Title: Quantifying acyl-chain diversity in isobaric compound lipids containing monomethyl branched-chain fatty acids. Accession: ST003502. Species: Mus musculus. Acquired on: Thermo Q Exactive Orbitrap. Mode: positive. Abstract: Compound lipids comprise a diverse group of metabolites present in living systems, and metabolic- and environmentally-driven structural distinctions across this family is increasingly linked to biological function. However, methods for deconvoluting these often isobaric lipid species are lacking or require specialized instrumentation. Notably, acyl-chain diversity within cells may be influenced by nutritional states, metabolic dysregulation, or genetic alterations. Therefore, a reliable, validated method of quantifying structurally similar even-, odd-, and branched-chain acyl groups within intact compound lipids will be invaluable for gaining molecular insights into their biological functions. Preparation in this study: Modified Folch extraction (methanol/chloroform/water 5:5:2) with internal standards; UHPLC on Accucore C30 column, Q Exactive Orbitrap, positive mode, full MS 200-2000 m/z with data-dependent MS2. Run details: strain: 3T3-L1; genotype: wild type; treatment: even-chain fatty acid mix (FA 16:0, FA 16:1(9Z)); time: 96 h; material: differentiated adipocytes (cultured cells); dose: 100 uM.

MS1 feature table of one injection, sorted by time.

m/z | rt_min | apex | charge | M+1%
607.4690 | 21.55 | 4.8e5 | 1 | 39
621.5448 | 21.55 | 3.2e5 | - | -
569.5127 | 21.55 | 3.1e5 | 1 | 53
1212.0331 | 21.55 | 2.8e5 | 1 | 82
666.5972 | 21.55 | 2.7e5 | - | -
1007.7877 | 21.55 | 2.6e5 | - | -
654.6011 | 21.55 | 2.4e5 | 1 | 42
1160.0016 | 21.55 | 2.2e5 | 1 | 90
651.5303 | 21.55 | 2.1e5 | - | -
742.6204 | 21.55 | 2.0e5 | 1 | 49
676.4721 | 21.55 | 1.7e5 | 1 | 47
782.6049 | 21.56 | 1.1e6 | 1 | 53
633.4848 | 21.56 | 8.4e5 | 1 | 38
595.5290 | 21.56 | 7.9e5 | 1 | 38
687.4950 | 21.56 | 6.1e5 | 1 | 40
645.5446 | 21.56 | 4.6e5 | 1 | 55
629.5496 | 21.56 | 4.2e5 | 1 | 47
1186.0170 | 21.56 | 3.9e5 | 1 | 74
391.2570 | 21.56 | 3.1e5 | - | -
804.5866 | 21.56 | 3.1e5 | 1 | 56
659.5039 | 21.56 | 2.2e5 | 1 | 46
704.6176 | 21.56 | 1.8e5 | - | -
561.4867 | 21.56 | 1.8e5 | - | -
381.2991 | 21.58 | 8.7e5 | 1 | 22
341.3043 | 21.58 | 8.2e5 | 1 | 23
808.6215 | 21.58 | 4.4e5 | - | -
690.6015 | 21.58 | 4.4e5 | 1 | 46
535.4718 | 21.58 | 4.3e5 | 1 | 41
683.4979 | 21.58 | 2.9e5 | 1 | 36
796.6632 | 21.58 | 2.8e5 | - | -
690.5672 | 21.58 | 2.3e5 | 1 | 43
809.6506 | 21.59 | 2.3e6 | 1 | 47
688.5864 | 21.59 | 3.9e5 | 1 | 61
732.5842 | 21.59 | 3.2e5 | - | -
782.6488 | 21.59 | 2.3e5 | 1 | 52
799.6053 | 21.59 | 2.0e5 | - | -
675.4685 | 21.59 | 2.0e5 | - | -
693.5424 | 21.59 | 1.7e5 | - | -
1008.7918 | 21.59 | 1.7e5 | - | -
794.6495 | 21.61 | 4.2e5 | 1 | 58
716.5804 | 21.61 | 2.7e5 | 1 | 44
754.6521 | 21.61 | 2.5e5 | 1 | 47
761.5887 | 21.61 | 1.9e5 | - | -
800.6117 | 21.61 | 1.7e5 | 1 | 54
768.6342 | 21.62 | 1.1e6 | 1 | 52
726.6227 | 21.62 | 8.5e5 | 1 | 52
692.5815 | 21.62 | 7.5e5 | 1 | 61
773.5907 | 21.62 | 5.8e5 | 1 | 68
757.5937 | 21.62 | 4.3e5 | 1 | 56
728.5807 | 21.62 | 4.1e5 | 1 | 48
311.2573 | 21.62 | 2.7e5 | - | -
797.6675 | 21.62 | 1.7e5 | - | -
810.6816 | 21.64 | 1.8e6 | 1 | 56
792.6702 | 21.64 | 1.1e6 | 1 | 48
630.6172 | 21.64 | 2.0e5 | 1 | 60
696.6122 | 21.65 | 1.9e6 | 1 | 40
752.6383 | 21.65 | 8.5e5 | 1 | 50
619.4902 | 21.65 | 6.0e5 | 1 | 43
575.5013 | 21.65 | 2.3e5 | - | -
620.5964 | 21.65 | 1.7e5 | - | -
661.4797 | 21.67 | 1.0e6 | 1 | 44
367.2834 | 21.67 | 9.3e5 | 1 | 27
369.2991 | 21.67 | 6.5e5 | 1 | 22
549.4868 | 21.67 | 5.0e5 | 1 | 47
1035.7815 | 21.67 | 2.3e5 | 1 | 71
602.5860 | 21.67 | 2.1e5 | 1 | 51
531.4399 | 21.68 | 7.5e5 | 1 | 41
832.7013 | 21.69 | 2.9e5 | 1 | 64
548.5023 | 21.69 | 1.8e5 | 1 | 37
835.6655 | 21.72 | 1.3e6 | 1 | 54
680.7003 | 21.72 | 4.9e5 | 1 | 44
579.5815 | 21.74 | 8.1e5 | 1 | 47
576.5706 | 21.74 | 8.0e5 | 1 | 49
594.5811 | 21.74 | 5.5e5 | 1 | 54
616.5633 | 21.74 | 3.4e5 | 1 | 41
604.6025 | 21.74 | 2.8e5 | 1 | 60
778.6541 | 21.74 | 2.7e5 | 1 | 54
732.5510 | 21.74 | 2.6e5 | - | -
760.5832 | 21.74 | 2.4e5 | - | -
784.6650 | 21.75 | 2.2e6 | 1 | 52
766.6541 | 21.75 | 1.3e6 | 1 | 52
650.5707 | 21.75 | 2.3e5 | 1 | 49
822.6225 | 21.75 | 1.8e5 | - | -
628.6019 | 21.77 | 1.6e6 | 1 | 52
646.6125 | 21.77 | 1.6e6 | 1 | 47
668.5940 | 21.77 | 7.4e5 | 1 | 53
410.3336 | 21.78 | 2.5e5 | - | -
591.6543 | 21.78 | 2.5e5 | 1 | 37
547.4715 | 21.80 | 6.0e5 | - | -
521.4562 | 21.80 | 2.7e5 | 1 | 37
827.7051 | 21.80 | 1.7e5 | 1 | 64
808.7012 | 21.81 | 7.4e5 | 1 | 53
640.6226 | 21.81 | 6.5e5 | 1 | 43
519.4401 | 21.81 | 3.2e5 | - | -
782.6843 | 21.81 | 2.5e5 | 1 | 56
787.6388 | 21.81 | 2.5e5 | 1 | 44
813.6550 | 21.84 | 4.1e5 | - | -
704.5812 | 21.84 | 3.9e5 | 1 | 43
789.6827 | 21.84 | 3.6e5 | 1 | 50
980.2772 | 21.84 | 3.2e5 | 1 | 85
602.5865 | 21.87 | 9.6e5 | 1 | 48
620.5967 | 21.87 | 7.8e5 | 1 | 53
832.6632 | 21.87 | 7.7e5 | 1 | 52
642.5802 | 21.87 | 5.0e5 | 1 | 41
730.5970 | 21.87 | 4.2e5 | 1 | 53
734.6285 | 21.87 | 2.0e5 | - | -
810.6798 | 21.88 | 4.7e5 | 1 | 59
711.5523 | 21.88 | 3.1e5 | 1 | 50
793.6731 | 21.88 | 3.0e5 | - | -
782.6495 | 21.88 | 2.0e5 | - | -
756.6361 | 21.88 | 1.7e5 | 1 | 65
669.5421 | 21.88 | 1.7e5 | - | -
706.5970 | 21.90 | 1.6e6 | 1 | 64
605.5102 | 21.90 | 4.5e5 | 1 | 31
631.5267 | 21.90 | 4.4e5 | 1 | 49
327.2886 | 21.90 | 1.9e5 | - | -
831.6668 | 21.90 | 1.8e5 | - | -
837.6560 | 21.90 | 1.8e5 | - | -
591.5346 | 21.90 | 1.7e5 | - | -
736.6437 | 21.91 | 1.7e6 | 1 | 50
750.6590 | 21.91 | 1.3e6 | 1 | 57
701.5111 | 21.91 | 1.2e6 | 1 | 42
764.6752 | 21.91 | 9.9e5 | - | -
409.3303 | 21.91 | 8.2e5 | - | -
723.6316 | 21.91 | 7.9e5 | - | -
467.3720 | 21.91 | 7.1e5 | 1 | 30
626.5714 | 21.91 | 6.4e5 | 1 | 44
575.5019 | 21.91 | 4.9e5 | 1 | 42
805.6507 | 21.91 | 3.5e5 | - | -
828.6761 | 21.91 | 2.4e5 | 1 | 58
600.5543 | 21.91 | 2.2e5 | 1 | 51
769.6733 | 21.91 | 1.9e5 | - | -
1296.0537 | 21.92 | 8.1e5 | 1 | 89
523.4713 | 21.92 | 4.3e5 | 1 | 29
806.6861 | 21.92 | 3.6e5 | - | -
1322.0697 | 21.92 | 3.5e5 | 1 | 101
565.5187 | 21.92 | 2.6e5 | - | -
637.5404 | 21.92 | 2.3e5 | - | -
1270.0370 | 21.92 | 1.8e5 | 1 | 79
635.5125 | 21.92 | 1.7e5 | - | -
740.6382 | 21.94 | 2.5e6 | 1 | 46
549.4869 | 21.94 | 2.4e6 | 1 | 37
801.6842 | 21.94 | 2.1e6 | 1 | 46
745.5935 | 21.94 | 1.2e6 | 1 | 57
823.6653 | 21.94 | 5.9e5 | 1 | 41
717.4802 | 21.94 | 5.0e5 | 1 | 51
727.5059 | 21.94 | 3.7e5 | 1 | 45
1049.7985 | 21.95 | 5.7e5 | 1 | 64
649.4809 | 21.95 | 2.7e5 | - | -
811.6412 | 21.95 | 2.2e5 | - | -
744.4977 | 21.95 | 2.2e5 | 1 | 61
797.6269 | 21.95 | 2.1e5 | 1 | 59
761.5658 | 21.95 | 1.8e5 | 1 | 45
493.3883 | 21.97 | 3.1e5 | - | -
766.6539 | 21.98 | 1.7e6 | 1 | 51
771.6092 | 21.98 | 7.0e5 | 1 | 62
825.6574 | 21.98 | 1.7e5 | - | -
616.6023 | 22.00 | 4.3e5 | 1 | 39
634.6119 | 22.00 | 3.5e5 | 1 | 56
369.2994 | 22.01 | 2.3e5 | - | -
853.6878 | 22.01 | 2.0e5 | 1 | 53
563.5014 | 22.01 | 1.8e5 | - | -
633.5055 | 22.03 | 1.8e6 | 1 | 36
758.6046 | 22.03 | 1.5e6 | 1 | 55
355.2832 | 22.03 | 6.0e5 | 1 | 21
784.6203 | 22.03 | 5.9e5 | 1 | 62
780.5870 | 22.03 | 5.8e5 | 1 | 44
802.5690 | 22.03 | 2.2e5 | - | -
667.5688 | 22.03 | 1.9e5 | - | -
806.6018 | 22.03 | 1.8e5 | 1 | 64
690.6016 | 22.03 | 1.7e5 | 1 | 42
631.5572 | 22.04 | 2.5e5 | - | -
852.6819 | 22.04 | 1.7e5 | - | -
798.6802 | 22.05 | 7.0e5 | 1 | 61
780.6696 | 22.05 | 5.3e5 | 1 | 48
664.5865 | 22.07 | 9.7e5 | 1 | 53
820.6631 | 22.07 | 9.3e5 | 1 | 60
669.5428 | 22.07 | 7.0e5 | 1 | 44
996.7311 | 22.07 | 4.2e5 | 1 | 51
341.3043 | 22.07 | 2.7e5 | 1 | 24
1208.1702 | 22.07 | 2.7e5 | 1 | 98
309.3258 | 22.07 | 2.2e5 | - | -
666.6863 | 22.08 | 2.0e6 | 1 | 46
615.5790 | 22.08 | 1.9e6 | 1 | 42
638.6557 | 22.08 | 1.2e6 | 1 | 42
652.6711 | 22.08 | 7.9e5 | 1 | 48
310.3096 | 22.08 | 6.9e5 | 1 | 23
974.7491 | 22.08 | 5.0e5 | 1 | 68
827.6704 | 22.08 | 3.4e5 | - | -
823.7193 | 22.08 | 2.8e5 | - | -
637.6343 | 22.08 | 2.6e5 | - | -
718.5971 | 22.08 | 2.1e5 | - | -
786.6308 | 22.08 | 1.9e5 | - | -
608.5967 | 22.10 | 1.8e5 | 1 | 40
1054.2960 | 22.11 | 4.2e5 | 1 | 88
804.5455 | 22.11 | 3.8e5 | - | -
535.4717 | 22.11 | 3.3e5 | - | -
796.7005 | 22.11 | 3.2e5 | 1 | 57
801.6554 | 22.11 | 2.4e5 | 1 | 72
590.5867 | 22.11 | 2.0e5 | 1 | 52
832.7018 | 22.11 | 1.9e5 | - | -
860.7327 | 22.13 | 9.7e5 | 1 | 67
865.6880 | 22.13 | 5.0e5 | 1 | 68
760.6158 | 22.13 | 2.8e5 | 1 | 44
699.5523 | 22.14 | 2.4e6 | 1 | 47
722.6285 | 22.14 | 1.6e6 | - | -
521.4560 | 22.14 | 4.8e5 | 1 | 41
865.7674 | 22.14 | 3.4e5 | - | -
819.7068 | 22.14 | 2.9e5 | - | -
423.3461 | 22.14 | 2.3e5 | 1 | 28
904.7956 | 22.14 | 1.8e5 | - | -
547.4714 | 22.16 | 2.0e6 | 1 | 37
836.7326 | 22.16 | 1.7e6 | 1 | 57
841.6876 | 22.16 | 1.7e6 | 1 | 57
720.6127 | 22.16 | 1.1e6 | 1 | 52
815.6707 | 22.16 | 5.5e5 | 1 | 66
813.6562 | 22.16 | 4.1e5 | 1 | 51
820.7035 | 22.16 | 2.9e5 | - | -
725.5680 | 22.16 | 2.6e5 | 1 | 51
857.6612 | 22.16 | 2.3e5 | 1 | 55
573.4869 | 22.16 | 2.0e5 | 1 | 52
715.5269 | 22.17 | 3.4e5 | 1 | 60
733.6165 | 22.17 | 1.7e5 | - | -
395.3145 | 22.18 | 7.0e5 | 1 | 27
397.3302 | 22.18 | 5.2e5 | 1 | 27
690.5141 | 22.18 | 4.7e5 | - | -
810.6384 | 22.18 | 2.7e5 | 1 | 75
668.6411 | 22.18 | 1.9e5 | 1 | 50
666.6023 | 22.18 | 1.9e5 | 1 | 41
770.6498 | 22.20 | 5.2e5 | 1 | 54
616.6027 | 22.20 | 4.2e5 | 1 | 50
634.6127 | 22.20 | 4.0e5 | 1 | 50
1063.8136 | 22.20 | 1.9e5 | 1 | 75
844.6764 | 22.23 | 4.2e5 | 1 | 51
796.6649 | 22.23 | 3.7e5 | 1 | 58
697.6159 | 22.24 | 1.9e6 | - | -
619.5264 | 22.24 | 1.3e6 | 1 | 37
640.5867 | 22.24 | 1.0e6 | 1 | 45
689.5106 | 22.24 | 9.9e5 | - | -
579.5338 | 22.24 | 8.0e5 | 1 | 43
675.5427 | 22.24 | 6.0e5 | - | -
605.5494 | 22.24 | 3.4e5 | 1 | 44
339.2887 | 22.24 | 2.6e5 | 1 | 34
409.3302 | 22.24 | 2.6e5 | - | -
775.6056 | 22.24 | 2.4e5 | - | -
754.6526 | 22.24 | 2.4e5 | 1 | 59
895.6394 | 22.24 | 2.1e5 | 1 | 51
837.6810 | 22.26 | 1.9e6 | 1 | 52
645.5421 | 22.26 | 8.5e5 | 1 | 38
614.5710 | 22.26 | 6.0e5 | - | -
383.3148 | 22.26 | 5.1e5 | 1 | 39
563.5027 | 22.26 | 4.4e5 | 1 | 43
341.3042 | 22.26 | 4.2e5 | 1 | 27
663.4951 | 22.26 | 3.2e5 | 1 | 45
313.2730 | 22.26 | 2.5e5 | - | -
905.6676 | 22.26 | 1.7e5 | - | -
381.2991 | 22.26 | 1.6e5 | - | -
647.5211 | 22.27 | 1.9e6 | 1 | 41
699.6310 | 22.27 | 4.0e5 | 1 | 31
537.4871 | 22.27 | 3.2e5 | 1 | 40
834.7172 | 22.29 | 1.0e6 | 1 | 60
735.7328 | 22.30 | 2.1e5 | 1 | 50
749.7485 | 22.30 | 1.8e5 | 1 | 47
764.6746 | 22.32 | 1.1e6 | - | -
729.5419 | 22.32 | 6.7e5 | 1 | 49
437.3613 | 22.32 | 4.9e5 | 1 | 36
779.6938 | 22.32 | 4.8e5 | - | -
545.4555 | 22.32 | 1.9e5 | - | -
732.6128 | 22.33 | 3.3e5 | - | -
806.6856 | 22.33 | 2.2e5 | 1 | 62
785.6233 | 22.33 | 2.0e5 | - | -
778.6539 | 22.33 | 2.0e5 | 1 | 50
654.5658 | 22.34 | 8.4e5 | 1 | 44
369.2991 | 22.34 | 7.6e5 | 1 | 22
680.5812 | 22.34 | 5.5e5 | - | -
780.6683 | 22.34 | 4.4e5 | 1 | 60
577.5170 | 22.34 | 3.0e5 | - | -
551.5027 | 22.34 | 2.3e5 | - | -
628.5505 | 22.34 | 1.9e5 | - | -
746.6282 | 22.34 | 1.7e5 | - | -
1129.3153 | 22.36 | 8.6e5 | 1 | 92
1128.3147 | 22.36 | 7.5e5 | - | -
822.7188 | 22.36 | 4.5e5 | - | -
794.6851 | 22.37 | 1.7e6 | 1 | 52
632.6328 | 22.37 | 4.0e5 | 1 | 49
758.6285 | 22.37 | 1.7e5 | 1 | 51
810.7167 | 22.39 | 1.4e6 | 1 | 56
784.6993 | 22.39 | 2.1e5 | 1 | 38
264.2679 | 22.39 | 1.9e5 | - | -
768.6687 | 22.39 | 1.8e5 | 1 | 48
622.6123 | 22.40 | 1.7e6 | 1 | 45
815.6716 | 22.40 | 9.9e5 | 1 | 53
644.5947 | 22.40 | 6.5e5 | 1 | 40
850.7475 | 22.40 | 6.5e5 | 1 | 67
519.4398 | 22.40 | 3.4e5 | - | -
874.7488 | 22.40 | 2.4e5 | 1 | 72
604.6018 | 22.42 | 2.0e6 | 1 | 46
549.4870 | 22.42 | 1.7e6 | 1 | 40
762.6600 | 22.42 | 1.0e6 | 1 | 46
855.7031 | 22.42 | 5.8e5 | 1 | 64
535.4714 | 22.42 | 5.7e5 | 1 | 40
848.7328 | 22.42 | 5.3e5 | 1 | 63
776.6753 | 22.42 | 4.6e5 | 1 | 41
561.4870 | 22.42 | 4.0e5 | 1 | 34
853.6878 | 22.42 | 3.8e5 | 1 | 52
552.5709 | 22.42 | 3.3e5 | 1 | 42
823.7207 | 22.42 | 2.7e5 | - | -
523.4718 | 22.42 | 2.5e5 | - | -
876.7244 | 22.42 | 2.3e5 | 1 | 54
463.3776 | 22.42 | 1.9e5 | - | -
739.5836 | 22.43 | 1.7e6 | 1 | 51
753.6781 | 22.43 | 1.4e6 | - | -
411.3461 | 22.43 | 8.6e5 | 1 | 23
829.6871 | 22.43 | 7.2e5 | 1 | 61
704.5296 | 22.43 | 6.5e5 | - | -
790.6915 | 22.43 | 4.3e5 | 1 | 63
603.5479 | 22.43 | 3.9e5 | 1 | 53
804.7069 | 22.43 | 3.5e5 | 1 | 48
1077.8290 | 22.43 | 3.0e5 | 1 | 85
768.6995 | 22.43 | 3.0e5 | - | -
1352.1174 | 22.43 | 2.8e5 | - | -
818.7214 | 22.43 | 2.8e5 | 1 | 52
755.5581 | 22.43 | 2.4e5 | 1 | 51
772.5291 | 22.43 | 1.8e5 | - | -
727.5641 | 22.47 | 1.3e6 | 1 | 46
744.5911 | 22.47 | 6.5e5 | 1 | 72
749.5469 | 22.47 | 3.4e5 | - | -
772.6195 | 22.49 | 1.7e5 | - | -
670.6115 | 22.53 | 6.4e5 | 1 | 54
630.6172 | 22.55 | 1.9e6 | 1 | 41
648.6280 | 22.55 | 1.6e6 | 1 | 47
624.6277 | 22.56 | 2.0e6 | 1 | 43
409.3302 | 22.56 | 1.7e6 | 1 | 26
703.5260 | 22.56 | 1.4e6 | - | -
577.5177 | 22.56 | 9.4e5 | 1 | 38
760.6439 | 22.56 | 6.9e5 | - | -
745.5108 | 22.56 | 2.9e5 | 1 | 70
705.5305 | 22.56 | 2.5e5 | - | -
1353.1188 | 22.56 | 2.0e5 | 1 | 54
1203.3340 | 22.58 | 1.2e6 | 1 | 103
1202.3335 | 22.58 | 9.6e5 | - | -
842.6908 | 22.58 | 5.4e5 | - | -
1326.1000 | 22.58 | 2.3e5 | 1 | 95
740.6739 | 22.59 | 1.7e6 | 1 | 47
837.7358 | 22.59 | 8.1e5 | - | -
768.6672 | 22.59 | 2.3e5 | - | -
1300.0846 | 22.59 | 2.2e5 | 1 | 70
1230.3448 | 22.59 | 2.1e5 | 1 | 82
719.4959 | 22.59 | 2.0e5 | 1 | 60
726.6587 | 22.61 | 2.4e6 | 1 | 52
727.5838 | 22.61 | 2.1e6 | 1 | 46
551.5025 | 22.61 | 1.3e6 | 1 | 39
677.5107 | 22.61 | 1.1e6 | 1 | 41
786.6320 | 22.61 | 3.6e5 | 1 | 55
743.5577 | 22.61 | 3.5e5 | 1 | 43
1051.8142 | 22.61 | 3.0e5 | 1 | 92
451.3772 | 22.61 | 2.3e5 | - | -
824.7321 | 22.62 | 7.4e5 | 1 | 63
381.2990 | 22.62 | 2.4e5 | - | -
761.6467 | 22.63 | 3.8e5 | - | -
729.5901 | 22.65 | 2.3e5 | 1 | 27
694.5967 | 22.65 | 1.8e5 | 1 | 55
888.7638 | 22.68 | 5.2e5 | 1 | 83
847.7379 | 22.68 | 2.9e5 | - | -
893.7200 | 22.68 | 2.7e5 | 1 | 58
895.7357 | 22.68 | 2.0e5 | 1 | 71
862.7484 | 22.69 | 2.2e6 | 1 | 69
864.7634 | 22.69 | 2.0e6 | 1 | 59
869.7189 | 22.69 | 1.4e6 | 1 | 55
575.5025 | 22.69 | 1.2e6 | 1 | 45
867.7048 | 22.69 | 1.2e6 | 1 | 55
866.7771 | 22.69 | 1.1e6 | 1 | 44
890.7799 | 22.69 | 6.3e5 | 1 | 72
892.7952 | 22.69 | 5.9e5 | - | -
821.7223 | 22.69 | 5.5e5 | - | -
906.8112 | 22.69 | 3.4e5 | 1 | 55
918.8110 | 22.69 | 3.2e5 | 1 | 41
932.8268 | 22.69 | 3.0e5 | 1 | 62
573.4870 | 22.69 | 2.7e5 | - | -
934.8424 | 22.69 | 2.2e5 | - | -
818.6888 | 22.69 | 2.2e5 | - | -
885.6926 | 22.69 | 2.1e5 | 1 | 72
798.7155 | 22.69 | 2.0e5 | 1 | 67
948.8569 | 22.69 | 1.8e5 | - | -
843.7033 | 22.71 | 2.5e6 | 1 | 58
547.4713 | 22.71 | 1.8e6 | 1 | 41
803.7116 | 22.71 | 3.7e5 | - | -
908.8259 | 22.71 | 3.6e5 | 1 | 56
804.7101 | 22.71 | 3.4e5 | 1 | 46
859.6771 | 22.71 | 2.9e5 | 1 | 67
920.8263 | 22.71 | 2.8e5 | 1 | 68
946.8427 | 22.71 | 2.3e5 | 1 | 75
895.8135 | 22.71 | 2.2e5 | - | -
880.7943 | 22.72 | 4.0e5 | 1 | 72
523.4715 | 22.72 | 3.5e5 | 1 | 32
829.7264 | 22.72 | 3.0e5 | 1 | 84
871.6614 | 22.72 | 2.0e5 | 1 | 46
636.6282 | 22.74 | 8.7e5 | 1 | 44
753.5992 | 22.74 | 8.2e5 | 1 | 53
922.8415 | 22.74 | 2.5e5 | 1 | 58
